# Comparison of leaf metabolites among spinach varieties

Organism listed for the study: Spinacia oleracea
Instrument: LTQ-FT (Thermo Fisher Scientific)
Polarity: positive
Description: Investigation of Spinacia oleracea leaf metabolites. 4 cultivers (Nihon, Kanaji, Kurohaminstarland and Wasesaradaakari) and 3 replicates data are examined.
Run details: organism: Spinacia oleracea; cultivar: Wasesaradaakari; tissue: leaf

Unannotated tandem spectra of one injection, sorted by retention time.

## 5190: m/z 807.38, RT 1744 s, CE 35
437.28,43%; 552.12,13%; 583.17,5%; 626.05,8%; 627.41,29%; 631.15,14%; 644.85,17%; 696.24,48%; 713.31,28%; 717.05,23%
719.10,43%; 730.85,23%; 733.16,25%; 738.41,66%; 745.62,100%; 763.11,36%; 769.14,4%; 771.56,17%; 775.43,12%; 789.34,14%

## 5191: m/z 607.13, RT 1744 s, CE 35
359.06,100%; 395.28,20%

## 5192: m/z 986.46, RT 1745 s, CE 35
389.57,47%; 407.34,80%; 435.74,32%; 453.40,19%; 537.09,12%; 627.34,85%; 641.33,54%; 823.97,80%; 924.10,26%; 933.68,32%
940.32,30%; 968.10,100%

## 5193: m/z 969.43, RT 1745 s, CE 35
527.43,19%; 583.07,24%; 609.32,15%; 638.07,30%; 685.45,19%; 695.23,15%; 707.05,21%; 801.11,50%; 807.28,13%; 829.58,100%
907.99,46%; 909.16,48%; 934.73,17%; 951.50,37%; 957.87,50%

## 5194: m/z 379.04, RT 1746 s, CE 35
309.96,31%; 311.03,100%

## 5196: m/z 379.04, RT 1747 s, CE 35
309.93,32%; 310.92,100%

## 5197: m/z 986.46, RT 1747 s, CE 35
303.12,8%; 405.74,12%; 407.56,78%; 425.06,80%; 637.71,34%; 690.28,8%; 743.65,29%; 810.03,22%; 829.82,100%; 877.16,28%
900.69,54%; 923.79,16%; 931.86,50%; 942.08,41%; 950.31,53%

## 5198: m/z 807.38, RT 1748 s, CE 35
286.08,22%; 369.19,21%; 379.29,8%; 391.31,18%; 417.22,29%; 423.19,11%; 473.49,7%; 489.04,18%; 500.31,37%; 512.31,28%
596.98,8%; 631.41,10%; 635.36,8%; 636.51,9%; 644.36,31%; 645.21,59%; 648.62,100%; 649.37,12%; 694.26,11%; 731.16,39%
736.23,7%; 747.26,14%; 750.29,29%; 772.01,51%; 775.23,68%; 784.85,91%; 788.83,54%; 789.50,55%

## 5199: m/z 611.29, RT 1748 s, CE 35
195.18,14%; 196.16,12%; 236.19,5%; 237.29,7%; 365.25,7%; 366.27,9%; 367.20,7%; 369.12,6%; 370.23,9%; 397.23,37%
398.22,64%; 399.26,79%; 436.23,8%; 437.09,10%; 438.20,15%; 448.23,22%; 449.22,81%; 450.27,100%; 578.43,6%; 579.28,37%
593.16,6%; 594.21,8%

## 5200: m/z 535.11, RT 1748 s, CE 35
359.07,100%

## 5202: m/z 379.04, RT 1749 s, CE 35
310.05,39%; 310.96,100%

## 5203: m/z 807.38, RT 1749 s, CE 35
243.50,42%; 287.96,13%; 369.52,14%; 382.84,19%; 425.30,15%; 471.14,46%; 482.30,13%; 576.42,27%; 613.31,24%; 630.85,32%
631.51,19%; 643.37,6%; 645.56,8%; 651.79,16%; 656.51,31%; 663.01,15%; 679.98,14%; 699.83,23%; 704.39,38%; 745.42,16%
746.98,12%; 749.32,18%; 760.08,100%; 761.43,41%; 762.92,7%; 775.03,65%; 779.38,10%; 789.15,92%

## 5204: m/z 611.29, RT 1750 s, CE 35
195.15,15%; 196.22,7%; 236.23,9%; 237.20,6%; 365.29,10%; 366.23,14%; 367.26,15%; 368.30,7%; 369.27,8%; 370.25,8%
397.22,34%; 398.26,71%; 399.27,78%; 436.09,6%; 437.13,9%; 438.19,11%; 448.16,19%; 449.22,75%; 450.20,100%; 566.06,4%
578.25,6%; 579.25,42%; 593.26,6%; 594.27,4%

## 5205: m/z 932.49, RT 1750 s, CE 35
377.19,11%; 427.80,6%; 460.11,5%; 623.34,5%; 655.11,5%; 659.19,7%; 660.03,5%; 685.48,7%; 698.43,9%; 714.72,10%
716.39,5%; 733.93,7%; 752.04,6%; 766.08,36%; 767.19,15%; 771.31,23%; 799.25,16%; 827.97,7%; 835.28,7%; 841.93,11%
845.45,11%; 860.46,40%; 861.09,13%; 865.06,19%; 889.29,16%; 896.98,7%; 898.87,100%; 917.55,30%

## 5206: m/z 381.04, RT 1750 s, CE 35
312.06,40%; 312.94,100%

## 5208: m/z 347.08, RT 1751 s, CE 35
332.01,100%

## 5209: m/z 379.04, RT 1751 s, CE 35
309.99,31%; 311.00,100%

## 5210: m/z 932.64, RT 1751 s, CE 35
471.07,13%; 714.96,24%; 747.56,71%; 748.51,12%; 750.57,21%; 757.83,17%; 760.79,13%; 766.45,32%; 781.68,15%; 788.62,17%
790.16,21%; 792.71,12%; 836.98,29%; 837.80,50%; 842.56,14%; 855.34,14%; 861.03,43%; 872.50,13%; 883.76,17%; 889.68,27%
896.94,45%; 898.37,100%; 899.32,57%; 903.39,12%; 904.89,15%; 908.44,25%; 914.74,17%; 915.36,24%

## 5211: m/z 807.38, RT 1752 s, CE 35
437.52,11%; 449.14,8%; 460.26,25%; 514.11,26%; 559.14,47%; 613.27,65%; 623.47,33%; 627.35,34%; 631.21,100%; 645.39,25%
651.30,7%; 693.40,20%; 743.63,37%; 760.31,34%; 770.90,16%; 787.21,5%; 789.20,46%; 793.16,17%

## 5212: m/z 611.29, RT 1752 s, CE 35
195.19,13%; 196.20,8%; 197.17,5%; 236.20,7%; 237.04,6%; 365.18,9%; 366.17,14%; 367.16,12%; 368.41,5%; 369.33,8%
370.27,5%; 397.22,37%; 398.27,65%; 399.23,86%; 436.18,9%; 437.19,10%; 438.20,12%; 448.16,30%; 449.17,71%; 450.13,100%
578.15,7%; 579.22,45%; 593.22,7%

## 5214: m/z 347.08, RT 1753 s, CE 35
332.05,100%

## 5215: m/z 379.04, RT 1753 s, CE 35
309.97,32%; 310.94,100%

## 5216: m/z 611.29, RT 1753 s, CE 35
175.19,4%; 195.11,12%; 196.13,9%; 197.16,5%; 236.20,5%; 237.19,5%; 365.56,6%; 366.29,8%; 367.30,15%; 368.34,6%
369.20,7%; 370.30,8%; 397.19,35%; 398.24,63%; 399.32,83%; 436.24,7%; 437.27,11%; 438.27,9%; 448.33,25%; 449.23,65%
450.28,100%; 579.31,40%; 594.12,4%

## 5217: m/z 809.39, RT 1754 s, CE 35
379.24,9%; 396.15,14%; 397.16,10%; 464.24,8%; 492.38,9%; 569.41,7%; 630.27,12%; 646.94,8%; 662.50,11%; 664.42,13%
680.38,34%; 681.32,7%; 697.39,12%; 715.88,7%; 721.87,13%; 733.37,10%; 735.65,11%; 742.46,13%; 758.54,11%; 769.36,7%
773.09,7%; 780.31,100%; 781.36,64%; 782.86,18%; 786.39,10%; 790.38,24%; 791.53,62%; 792.56,15%

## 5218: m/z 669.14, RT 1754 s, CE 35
269.15,5%; 323.09,12%; 347.13,100%

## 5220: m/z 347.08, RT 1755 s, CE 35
332.03,100%

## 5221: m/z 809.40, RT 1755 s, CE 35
357.09,4%; 379.15,9%; 396.76,6%; 397.44,7%; 436.54,8%; 457.39,5%; 514.86,6%; 614.13,8%; 616.97,4%; 628.49,7%
629.24,6%; 680.18,17%; 697.26,18%; 698.20,8%; 726.65,7%; 734.33,6%; 764.38,10%; 767.73,7%; 768.93,5%; 777.32,10%
778.84,16%; 780.38,100%; 781.49,44%; 782.29,23%; 788.50,6%; 790.53,12%; 791.40,33%; 792.52,18%

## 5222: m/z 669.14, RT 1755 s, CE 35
269.07,5%; 323.06,14%; 347.06,100%

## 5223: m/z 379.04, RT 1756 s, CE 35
310.12,39%; 311.11,100%

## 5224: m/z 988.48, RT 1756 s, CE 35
315.38,21%; 321.33,25%; 391.33,100%; 394.92,13%; 541.39,50%; 606.54,18%; 607.34,20%; 664.68,52%; 697.43,53%; 775.41,28%
805.92,35%; 826.62,43%; 830.03,57%; 841.46,50%; 932.61,20%; 956.29,56%; 970.71,23%

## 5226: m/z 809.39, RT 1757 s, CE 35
335.56,9%; 569.25,19%; 596.34,6%; 603.98,7%; 605.94,7%; 627.40,10%; 628.29,14%; 634.16,10%; 652.40,6%; 663.40,8%
680.40,22%; 698.39,6%; 729.36,10%; 732.90,7%; 735.40,8%; 741.79,11%; 748.45,10%; 749.76,6%; 756.64,10%; 760.48,52%
765.46,7%; 776.51,20%; 780.32,100%; 781.41,32%; 788.63,7%; 790.26,32%; 791.38,30%; 792.46,19%

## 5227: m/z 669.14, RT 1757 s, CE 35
269.17,5%; 323.02,12%; 331.07,4%; 347.07,100%

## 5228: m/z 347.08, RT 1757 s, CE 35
332.03,100%

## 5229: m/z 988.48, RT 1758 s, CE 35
649.65,37%; 679.45,32%; 745.90,59%; 751.58,12%; 790.06,28%; 815.55,37%; 826.33,33%; 844.57,100%; 887.49,89%; 927.57,85%
934.02,37%; 969.82,14%; 970.48,34%

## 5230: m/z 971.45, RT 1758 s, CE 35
428.08,14%; 609.19,41%; 627.07,49%; 645.00,7%; 664.38,14%; 701.49,18%; 711.88,12%; 715.46,7%; 726.33,27%; 779.30,20%
797.30,12%; 801.04,42%; 815.02,28%; 857.03,15%; 865.07,34%; 893.93,37%; 910.82,48%; 917.61,8%; 919.13,20%; 927.98,40%
930.54,9%; 941.86,26%; 950.25,37%; 951.75,100%; 953.51,28%; 954.71,31%

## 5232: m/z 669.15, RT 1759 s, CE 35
269.13,5%; 323.14,13%; 347.06,100%

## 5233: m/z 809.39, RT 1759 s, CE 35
355.30,8%; 379.68,15%; 461.19,8%; 492.29,7%; 493.18,9%; 553.36,15%; 594.92,10%; 596.17,12%; 597.17,12%; 602.69,22%
628.21,27%; 629.35,13%; 647.37,13%; 664.35,8%; 676.28,12%; 680.45,20%; 681.30,14%; 735.85,9%; 758.60,10%; 760.94,32%
774.21,14%; 776.16,32%; 776.97,12%; 780.37,100%; 781.36,48%; 790.39,33%; 791.36,55%; 792.76,8%

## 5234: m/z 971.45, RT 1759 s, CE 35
298.17,24%; 347.26,57%; 469.20,29%; 551.07,30%; 565.24,25%; 681.44,12%; 732.76,80%; 753.19,30%; 806.07,20%; 812.50,51%
814.57,53%; 839.30,27%; 858.76,24%; 876.51,69%; 894.20,96%; 912.30,15%; 921.40,29%; 941.62,43%; 951.57,100%; 952.96,14%
953.59,98%

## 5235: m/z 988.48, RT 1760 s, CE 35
455.07,8%; 697.24,24%; 714.96,27%; 738.22,4%; 745.31,28%; 794.73,39%; 797.35,53%; 808.63,7%; 826.20,100%; 841.46,17%
859.73,36%; 970.49,28%; 973.98,9%

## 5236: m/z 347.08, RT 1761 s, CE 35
332.02,100%

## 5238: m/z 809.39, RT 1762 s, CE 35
336.17,8%; 355.55,8%; 492.32,22%; 493.14,14%; 537.10,6%; 570.52,7%; 596.29,11%; 612.69,6%; 628.08,20%; 667.19,25%
679.62,22%; 680.54,12%; 681.42,16%; 686.91,8%; 697.52,10%; 698.43,9%; 760.10,13%; 761.00,19%; 764.37,9%; 768.31,12%
772.14,7%; 776.26,18%; 780.36,100%; 781.37,21%; 784.87,18%; 790.07,42%; 791.39,43%; 792.59,26%

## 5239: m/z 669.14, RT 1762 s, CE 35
269.12,5%; 323.00,12%; 347.07,100%

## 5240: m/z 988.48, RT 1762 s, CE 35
381.24,25%; 409.39,54%; 437.51,56%; 573.42,33%; 594.88,24%; 679.10,62%; 679.72,15%; 697.10,58%; 791.30,24%; 825.76,23%
826.41,100%; 862.50,18%; 970.50,55%

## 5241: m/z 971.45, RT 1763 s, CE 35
468.30,6%; 647.45,8%; 649.49,10%; 681.67,9%; 726.42,43%; 777.30,5%; 794.98,49%; 798.54,100%; 818.85,13%; 824.44,27%
832.42,13%; 838.90,12%; 871.36,11%; 896.95,8%; 910.38,4%; 917.51,69%; 927.07,24%; 950.71,54%; 951.80,10%; 953.03,54%
957.72,6%

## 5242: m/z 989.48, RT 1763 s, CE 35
409.29,11%; 410.46,26%; 436.98,19%; 438.42,17%; 679.63,16%; 680.46,20%; 688.63,11%; 689.47,17%; 752.33,17%; 806.41,100%
827.39,13%; 829.79,41%; 935.35,9%; 943.59,12%; 947.31,8%; 953.76,49%; 961.52,17%

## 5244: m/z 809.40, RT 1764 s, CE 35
328.39,18%; 362.13,10%; 460.05,10%; 493.03,10%; 553.24,14%; 628.30,24%; 668.52,10%; 670.03,12%; 676.28,13%; 678.83,38%
680.45,26%; 681.37,27%; 698.60,15%; 735.30,12%; 742.28,15%; 743.23,18%; 744.42,11%; 758.22,16%; 759.77,10%; 763.32,16%
764.70,15%; 766.28,9%; 773.49,20%; 780.41,100%; 781.41,62%; 790.41,36%; 791.24,51%; 792.47,9%

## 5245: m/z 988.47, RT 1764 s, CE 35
335.26,51%; 367.23,12%; 391.19,28%; 411.38,17%; 437.39,19%; 454.64,25%; 501.48,34%; 555.42,14%; 655.57,21%; 668.69,41%
677.96,19%; 679.55,47%; 744.30,31%; 745.15,11%; 751.47,46%; 812.24,15%; 815.57,41%; 858.73,100%

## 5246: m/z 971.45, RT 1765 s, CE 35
428.44,21%; 450.85,11%; 615.22,37%; 648.98,24%; 663.46,13%; 759.96,16%; 773.02,22%; 791.11,29%; 838.60,100%; 843.04,34%
845.67,70%; 885.64,26%; 891.38,23%; 895.01,29%; 914.69,59%; 950.92,59%; 952.26,12%; 953.25,9%

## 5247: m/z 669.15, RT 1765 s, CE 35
269.12,6%; 323.09,13%; 331.06,5%; 347.09,100%

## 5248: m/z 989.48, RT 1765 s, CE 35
401.17,26%; 499.39,100%; 606.27,19%; 687.81,18%; 813.05,53%; 827.37,19%

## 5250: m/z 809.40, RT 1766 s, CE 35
379.14,10%; 396.35,17%; 410.06,9%; 457.37,11%; 464.43,8%; 503.30,10%; 552.44,16%; 633.40,12%; 663.21,9%; 679.25,20%
680.29,36%; 681.19,21%; 697.54,21%; 734.42,7%; 735.40,14%; 758.43,11%; 765.78,10%; 768.27,9%; 774.54,13%; 776.49,11%
780.24,100%; 780.87,65%; 781.53,66%; 787.37,9%; 790.52,16%; 791.44,16%; 792.42,27%; 794.35,24%
